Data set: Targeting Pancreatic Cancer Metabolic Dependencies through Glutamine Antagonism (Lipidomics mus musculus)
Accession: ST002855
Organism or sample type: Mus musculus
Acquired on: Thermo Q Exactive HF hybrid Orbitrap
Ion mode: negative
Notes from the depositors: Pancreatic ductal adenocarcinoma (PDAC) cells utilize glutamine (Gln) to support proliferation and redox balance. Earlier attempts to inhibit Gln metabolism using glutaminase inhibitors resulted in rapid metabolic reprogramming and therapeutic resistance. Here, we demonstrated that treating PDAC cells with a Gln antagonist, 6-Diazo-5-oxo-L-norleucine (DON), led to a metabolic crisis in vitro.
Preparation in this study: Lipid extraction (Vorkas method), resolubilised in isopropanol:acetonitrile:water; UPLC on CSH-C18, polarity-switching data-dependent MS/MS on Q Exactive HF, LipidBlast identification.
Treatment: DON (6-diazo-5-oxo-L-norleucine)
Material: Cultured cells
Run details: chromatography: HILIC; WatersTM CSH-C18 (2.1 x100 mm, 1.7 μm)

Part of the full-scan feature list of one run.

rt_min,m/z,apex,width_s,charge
15.83,687.557,4.6e4,5,-
15.83,642.561,4.3e4,4,-
15.83,624.557,3.9e4,5,-
15.83,614.528,2.6e4,4,-
15.83,981.725,1.9e4,4,-
15.83,620.599,1.3e4,13,-
15.83,647.618,1.1e4,9,-
15.83,756.548,6.2e3,23,-
15.83,896.655,6.1e3,16,-
15.85,721.610,5.5e4,5,1
15.85,718.636,2.7e4,7,1
15.85,840.610,2.5e4,8,1
15.85,810.638,2.4e4,5,-
15.85,713.593,2.4e4,6,-
15.85,730.647,2.3e4,10,-
15.85,694.591,2.2e4,8,-
15.85,843.584,1.6e4,5,-
15.85,867.633,1.3e4,15,-
15.85,731.616,9.0e3,8,-
15.85,840.567,5.9e3,16,-
15.88,902.685,6.3e4,7,1
15.88,623.525,2.4e4,4,-
15.88,741.625,1.7e4,18,-
15.88,627.520,1.7e4,21,-
15.88,866.626,1.4e4,7,-
15.88,801.604,1.2e4,88,-
15.88,738.626,1.2e4,9,-
15.88,418.325,8.8e3,13,-
15.88,807.626,7.4e3,8,-
15.88,684.434,7.1e3,13,-
15.88,435.170,6.9e3,9,-
15.88,379.252,6.4e3,26,-
15.88,469.318,6.1e3,10,-
15.88,534.284,6.1e3,13,-
15.90,1023.697,6.8e4,5,1
15.90,931.665,6.5e4,5,1
15.90,958.684,5.0e4,7,1
15.90,799.670,4.9e4,5,-
15.90,934.640,3.9e4,5,-
15.90,907.621,2.6e4,5,-
